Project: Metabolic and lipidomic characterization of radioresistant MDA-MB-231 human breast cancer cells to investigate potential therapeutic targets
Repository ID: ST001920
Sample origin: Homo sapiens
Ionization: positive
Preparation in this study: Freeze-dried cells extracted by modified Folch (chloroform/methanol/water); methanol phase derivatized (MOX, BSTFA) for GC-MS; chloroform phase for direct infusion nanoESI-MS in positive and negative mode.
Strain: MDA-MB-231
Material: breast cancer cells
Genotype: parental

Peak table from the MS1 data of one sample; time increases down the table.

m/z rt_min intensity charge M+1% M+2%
775.2 0.01 1.8e4 - - -
1060.8 0.02 2.0e4 - - -
811.9 0.02 1.7e4 - - -
798.1 0.02 1.7e4 - - -
758.2 0.02 2.8e4 - - -
1085.0 0.02 1.7e4 - - -
1169.9 0.02 1.7e4 - - -
898.6 0.02 2.2e4 - - -
943.7 0.02 2.1e4 1 57 -
834.4 0.02 2.1e4 - - -
797.7 0.02 2.0e4 - - -
1015.6 0.02 1.8e4 - - -
627.8 0.02 1.7e4 - - -
536.9 0.03 1.7e4 - - -
719.5 0.03 2.3e4 - - -
836.9 0.03 2.3e4 - - -
522.4 0.03 1.9e4 - - -
830.7 0.03 1.7e4 - - -
1035.1 0.03 2.5e4 - - -
734.7 0.03 2.4e4 - - -
1057.9 0.03 1.9e4 1 68 -
1170.3 0.03 1.8e4 - - -
763.4 0.03 1.8e4 - - -
983.3 0.03 1.7e4 - - -
813.6 0.03 2.4e4 - - -
821.4 0.03 2.3e4 - - -
783.8 0.03 2.3e4 - - -
733.9 0.03 2.2e4 - - -
640.2 0.03 2.0e4 - - -
671.6 0.03 1.7e4 - - -
796.8 0.03 1.7e4 - - -
607.9 0.03 2.3e4 - - -
943.9 0.03 2.0e4 - - -
1033.9 0.03 2.0e4 - - -
1073.0 0.03 1.7e4 - - -
580.7 0.03 1.7e4 - - -
817.4 0.04 3.1e4 - - -
1035.6 0.04 2.7e4 - - -
1034.8 0.04 2.3e4 - - -
748.4 0.04 1.9e4 - - -
1056.4 0.04 1.8e4 - - -
806.8 0.04 1.6e4 - - -
578.2 0.04 3.1e4 - - -
808.9 0.04 1.8e4 - - -
586.2 0.04 2.3e4 - - -
986.6 0.04 2.2e4 - - -
1039.0 0.04 2.1e4 - - -
835.2 0.04 1.9e4 - - -
746.6 0.04 2.6e4 - - -
626.0 0.04 2.1e4 - - -
1087.2 0.04 1.7e4 - - -
834.7 0.04 1.7e4 - - -
945.0 0.04 1.7e4 - - -
774.3 0.04 2.3e4 - - -
750.3 0.04 2.2e4 - - -
1034.5 0.04 1.9e4 - - -
827.2 0.04 1.7e4 - - -
848.6 0.04 1.7e4 - - -
850.5 0.04 1.7e4 - - -
783.5 0.05 3.0e4 - - -
702.8 0.05 1.8e4 - - -
794.8 0.05 1.8e4 - - -
897.0 0.05 1.7e4 1 88 -
624.3 0.05 2.5e4 - - -
806.3 0.05 2.1e4 - - -
676.5 0.05 2.0e4 - - -
504.6 0.05 2.0e4 - - -
577.7 0.05 1.8e4 - - -
520.5 0.05 1.7e4 - - -
820.5 0.05 3.3e4 - - -
687.2 0.05 2.4e4 - - -
778.5 0.05 2.0e4 - - -
746.1 0.05 1.8e4 - - -
564.8 0.05 1.7e4 - - -
532.5 0.05 1.7e4 - - -
766.4 0.05 1.7e4 - - -
624.6 0.05 2.0e4 - - -
1069.2 0.05 1.7e4 - - -
798.6 0.06 2.9e4 - - -
834.0 0.06 2.6e4 - - -
833.6 0.06 2.2e4 - - -
639.1 0.06 2.0e4 - - -
1031.1 0.06 1.9e4 - - -
919.8 0.06 1.8e4 - - -
622.7 0.06 1.7e4 - - -
848.8 0.06 1.7e4 - - -
821.3 0.06 2.5e4 - - -
702.5 0.06 1.9e4 - - -
987.5 0.06 1.9e4 - - -
1031.7 0.06 1.7e4 - - -
687.9 0.06 1.7e4 - - -
721.4 0.06 2.8e4 - - -
607.5 0.06 2.3e4 - - -
1036.6 0.06 2.0e4 - - -
644.8 0.06 2.0e4 - - -
1089.0 0.06 1.8e4 - - -
797.4 0.06 1.8e4 - - -
1039.5 0.06 1.7e4 - - -
824.0 0.06 1.7e4 - - -
630.3 0.06 1.6e4 - - -
1069.8 0.06 2.6e4 - - -
814.4 0.06 2.4e4 - - -
537.1 0.06 2.3e4 - - -
796.9 0.06 2.1e4 1 67 -
580.9 0.06 1.9e4 - - -
523.2 0.06 1.8e4 - - -
837.4 0.06 1.7e4 - - -
1059.4 0.06 1.7e4 - - -
747.3 0.06 2.4e4 - - -
824.5 0.06 2.3e4 - - -
643.2 0.06 2.1e4 - - -
627.4 0.06 2.1e4 - - -
1043.5 0.06 1.9e4 - - -
613.7 0.06 1.8e4 - - -
640.5 0.06 1.8e4 - - -
827.2 0.06 1.7e4 - - -
615.8 0.07 3.1e4 - - -
633.0 0.07 2.7e4 - - -
616.6 0.07 2.6e4 - - -
580.1 0.07 2.3e4 - - -
617.0 0.07 2.3e4 - - -
629.0 0.07 2.1e4 - - -
600.5 0.07 2.1e4 - - -
648.5 0.07 2.1e4 - - -
599.5 0.07 1.8e4 - - -
590.4 0.07 1.7e4 - - -
600.9 0.07 1.7e4 - - -
782.3 0.07 2.8e4 - - -
815.0 0.07 2.6e4 - - -
615.0 0.07 2.2e4 - - -
576.0 0.07 2.2e4 - - -
895.1 0.07 1.9e4 - - -
1168.7 0.07 1.8e4 1 91 -
829.1 0.07 1.7e4 - - -
844.2 0.07 1.7e4 - - -
816.2 0.07 2.5e4 - - -
703.7 0.07 2.2e4 - - -
776.0 0.07 2.0e4 - - -
748.6 0.07 2.0e4 - - -
642.3 0.07 2.0e4 - - -
1058.4 0.07 2.0e4 - - -
639.5 0.07 1.7e4 - - -
685.8 0.07 2.7e4 - - -
706.5 0.07 2.6e4 - - -
748.4 0.07 2.5e4 - - -
1072.5 0.07 2.2e4 - - -
754.5 0.07 1.9e4 - - -
1033.0 0.07 2.2e4 - - -
1028.2 0.07 1.9e4 - - -
719.0 0.07 1.7e4 - - -
1019.1 0.07 1.6e4 - - -
746.5 0.08 3.4e4 - - -
622.8 0.08 2.4e4 - - -
789.9 0.08 2.3e4 - - -
580.9 0.08 2.1e4 - - -
769.4 0.08 2.0e4 - - -
986.5 0.08 1.9e4 1 68 -
590.7 0.08 1.8e4 - - -
1130.5 0.08 1.7e4 - - -
592.2 0.08 2.5e4 - - -
628.0 0.08 2.2e4 - - -
1070.6 0.08 1.9e4 - - -
641.4 0.08 1.8e4 - - -
1056.0 0.08 1.8e4 - - -
638.9 0.08 1.8e4 - - -
671.4 0.08 1.7e4 - - -
986.3 0.08 2.2e4 - - -
777.0 0.08 1.8e4 - - -
907.6 0.08 1.7e4 - - -
550.6 0.08 1.6e4 - - -
806.8 0.08 1.6e4 - - -
576.5 0.08 2.9e4 - - -
624.6 0.08 2.6e4 - - -
834.6 0.08 2.0e4 - - -
828.6 0.08 2.0e4 - - -
944.1 0.08 1.8e4 - - -
812.6 0.08 1.7e4 - - -
1016.8 0.08 1.7e4 - - -
677.3 0.08 1.6e4 - - -
624.9 0.08 3.3e4 - - -
595.8 0.08 3.3e4 - - -
627.0 0.08 3.3e4 - - -
626.3 0.08 3.3e4 - - -
703.5 0.08 3.3e4 - - -
614.5 0.08 3.0e4 - - -
762.5 0.08 3.0e4 - - -
607.1 0.08 2.9e4 - - -
613.3 0.08 2.6e4 - - -
597.2 0.08 2.6e4 - - -
623.2 0.08 2.5e4 - - -
808.5 0.08 2.5e4 - - -
598.8 0.08 2.4e4 - - -
628.8 0.08 2.4e4 - - -
591.1 0.08 2.2e4 - - -
647.1 0.08 2.2e4 - - -
731.7 0.08 2.1e4 - - -
606.0 0.08 2.1e4 - - -
590.4 0.08 2.1e4 - - -
959.8 0.08 2.1e4 - - -
1072.6 0.08 2.1e4 - - -
633.2 0.08 2.1e4 - - -
831.6 0.08 2.1e4 - - -
566.7 0.08 2.1e4 - - -
730.7 0.08 2.0e4 - - -
671.1 0.08 2.0e4 - - -
597.5 0.08 1.9e4 - - -
1082.8 0.08 1.9e4 - - -
1084.5 0.08 1.8e4 - - -
620.8 0.08 1.7e4 - - -
638.7 0.08 1.7e4 - - -
655.7 0.08 1.6e4 - - -
1010.0 0.09 3.1e4 - - -
772.6 0.09 2.3e4 1 73 -
1057.2 0.09 2.1e4 - - -
1035.4 0.09 2.0e4 - - -
756.6 0.09 1.9e4 - - -
707.5 0.09 1.8e4 - - -
1026.6 0.09 1.7e4 - - -
676.7 0.09 2.2e4 - - -
797.2 0.09 2.1e4 - - -
806.5 0.09 2.0e4 1 74 -
1040.4 0.09 2.0e4 - - -
896.7 0.09 1.8e4 - - -
707.3 0.09 1.7e4 - - -
1036.2 0.09 2.2e4 - - -
796.1 0.09 2.2e4 - - -
783.1 0.09 2.1e4 - - -
1044.4 0.09 2.1e4 - - -
642.4 0.09 1.9e4 - - -
774.7 0.09 1.9e4 - - -
842.8 0.09 1.9e4 - - -
685.2 0.09 1.9e4 - - -
532.4 0.09 2.7e4 - - -
735.4 0.09 2.4e4 - - -
824.7 0.09 2.2e4 - - -
564.2 0.09 2.2e4 - - -
810.4 0.09 1.9e4 - - -
775.3 0.09 2.3e4 - - -
577.0 0.10 3.0e4 - - -
704.4 0.10 2.8e4 1 53 -
835.0 0.10 2.5e4 - - -
640.4 0.10 2.4e4 - - -
815.3 0.10 2.3e4 - - -
1072.2 0.10 2.2e4 1 72 -
822.3 0.10 2.2e4 - - -
825.1 0.10 2.1e4 - - -
790.3 0.10 2.1e4 - - -
719.5 0.10 2.0e4 - - -
1041.5 0.10 1.9e4 - - -
1056.6 0.10 1.8e4 - - -
732.1 0.10 2.7e4 - - -
733.2 0.10 2.6e4 - - -
794.5 0.10 2.4e4 - - -
1059.9 0.10 1.9e4 - - -
780.6 0.10 1.8e4 - - -
748.4 0.10 2.6e4 - - -
706.8 0.10 2.2e4 - - -
768.5 0.10 2.1e4 - - -
639.1 0.10 2.1e4 - - -
796.0 0.10 2.0e4 - - -
809.4 0.10 2.6e4 - - -
772.7 0.10 2.1e4 - - -
1071.3 0.10 1.7e4 - - -
676.9 0.10 1.7e4 - - -
832.3 0.10 2.7e4 - - -
896.1 0.10 2.3e4 - - -
1039.6 0.10 2.2e4 - - -
677.0 0.10 2.1e4 - - -
702.4 0.10 2.0e4 - - -
657.2 0.10 1.7e4 - - -
830.8 0.10 1.7e4 - - -
1168.5 0.11 2.2e4 - - -
792.7 0.11 2.0e4 - - -
1054.9 0.11 1.8e4 - - -
730.4 0.11 1.8e4 - - -
840.7 0.11 1.8e4 - - -
1055.6 0.11 1.7e4 - - -
1094.5 0.11 1.7e4 - - -
1019.5 0.11 1.7e4 - - -
1038.3 0.11 1.6e4 1 84 -
608.2 0.11 2.7e4 - - -
812.7 0.11 2.4e4 - - -
810.9 0.11 2.3e4 - - -
791.4 0.11 2.2e4 - - -
744.6 0.11 2.1e4 - - -
844.6 0.11 2.0e4 - - -
756.5 0.11 1.9e4 - - -
766.4 0.11 1.8e4 - - -
1015.0 0.11 1.7e4 - - -
945.2 0.11 1.7e4 - - -
818.1 0.11 3.1e4 - - -
532.1 0.11 2.9e4 - - -
814.7 0.11 2.7e4 - - -
596.0 0.11 2.1e4 - - -
833.2 0.11 2.0e4 - - -
607.1 0.11 1.9e4 - - -
769.5 0.11 1.8e4 - - -
724.5 0.11 1.8e4 - - -
522.9 0.11 1.8e4 - - -
627.9 0.11 1.7e4 - - -
577.9 0.11 3.2e4 - - -
609.9 0.11 3.1e4 - - -
799.7 0.11 3.0e4 - - -
585.3 0.11 2.0e4 - - -
684.1 0.11 1.9e4 - - -
1020.0 0.11 1.8e4 1 62 -
721.3 0.12 2.4e4 - - -
824.3 0.12 2.3e4 - - -
640.1 0.12 2.2e4 - - -
808.2 0.12 2.2e4 - - -
1037.8 0.12 2.1e4 - - -
795.3 0.12 2.0e4 - - -
776.7 0.12 2.0e4 1 55 -
598.9 0.12 1.9e4 - - -
777.3 0.12 1.9e4 1 63 -
1055.2 0.12 1.7e4 - - -
805.4 0.12 2.6e4 - - -
744.4 0.12 2.2e4 - - -
774.6 0.12 2.0e4 - - -
843.3 0.12 1.8e4 - - -
614.0 0.12 1.8e4 - - -
805.7 0.12 1.8e4 - - -
790.4 0.12 1.8e4 - - -
812.4 0.12 1.8e4 - - -
593.7 0.12 1.7e4 - - -
1058.1 0.12 1.7e4 1 75 -
759.4 0.12 3.3e4 - - -
1014.3 0.12 3.1e4 - - -
703.4 0.12 2.1e4 - - -
590.7 0.12 1.7e4 - - -
823.5 0.12 1.7e4 - - -
585.2 0.12 2.3e4 - - -
645.2 0.12 2.0e4 - - -
778.1 0.12 1.9e4 - - -
1032.5 0.12 1.9e4 - - -
684.2 0.12 1.9e4 - - -
599.6 0.12 1.8e4 - - -
961.4 0.12 1.7e4 - - -
807.4 0.12 1.7e4 - - -
742.4 0.12 1.7e4 - - -
841.1 0.12 1.7e4 - - -
687.2 0.12 1.7e4 - - -
758.2 0.12 2.8e4 - - -
1073.0 0.12 2.4e4 - - -
591.5 0.12 1.8e4 - - -
632.3 0.12 1.7e4 - - -
746.8 0.13 2.8e4 1 71 -
783.7 0.13 2.4e4 - - -
792.3 0.13 1.9e4 - - -
640.2 0.13 1.8e4 - - -
782.4 0.13 2.7e4 - - -
748.4 0.13 2.5e4 - - -
537.4 0.13 2.1e4 - - -
821.3 0.13 2.0e4 - - -
897.2 0.13 1.8e4 - - -
1015.5 0.13 1.8e4 1 82 -
794.7 0.13 1.8e4 - - -
805.9 0.13 1.7e4 - - -
624.8 0.13 2.3e4 - - -
704.5 0.13 2.3e4 - - -
814.6 0.13 2.3e4 - - -
641.9 0.13 1.7e4 - - -
1041.8 0.13 1.7e4 - - -
790.5 0.13 2.5e4 - - -
754.5 0.13 2.1e4 - - -
1053.5 0.13 1.7e4 - - -
784.2 0.13 2.9e4 - - -
776.0 0.13 1.8e4 - - -
985.1 0.13 1.8e4 1 95 -
1028.7 0.13 1.7e4 - - -
616.0 0.14 1.8e4 - - -
1068.6 0.14 1.7e4 - - -
750.1 0.14 1.7e4 - - -
615.8 0.14 1.7e4 - - -
642.9 0.14 1.7e4 - - -
895.4 0.14 3.0e4 - - -
762.6 0.14 2.9e4 1 63 -
1168.1 0.14 2.2e4 - - -
1168.6 0.14 2.1e4 - - -
1034.6 0.14 2.0e4 - - -
1009.4 0.14 3.4e4 - - -
625.6 0.14 2.3e4 - - -
773.4 0.14 1.8e4 - - -
836.2 0.14 1.8e4 - - -
685.0 0.14 1.7e4 - - -
593.3 0.14 3.1e4 - - -
815.6 0.14 2.2e4 - - -
835.2 0.14 1.9e4 - - -
734.0 0.14 1.8e4 - - -
806.1 0.14 1.8e4 - - -
598.4 0.14 1.8e4 - - -
692.6 0.14 1.7e4 - - -
585.0 0.14 2.7e4 - - -
775.2 0.14 2.3e4 - - -
593.5 0.14 1.9e4 - - -
583.1 0.14 1.9e4 - - -
508.8 0.14 1.8e4 - - -
704.1 0.14 1.7e4 - - -
782.6 0.15 3.3e4 - - -
762.3 0.15 3.3e4 - - -
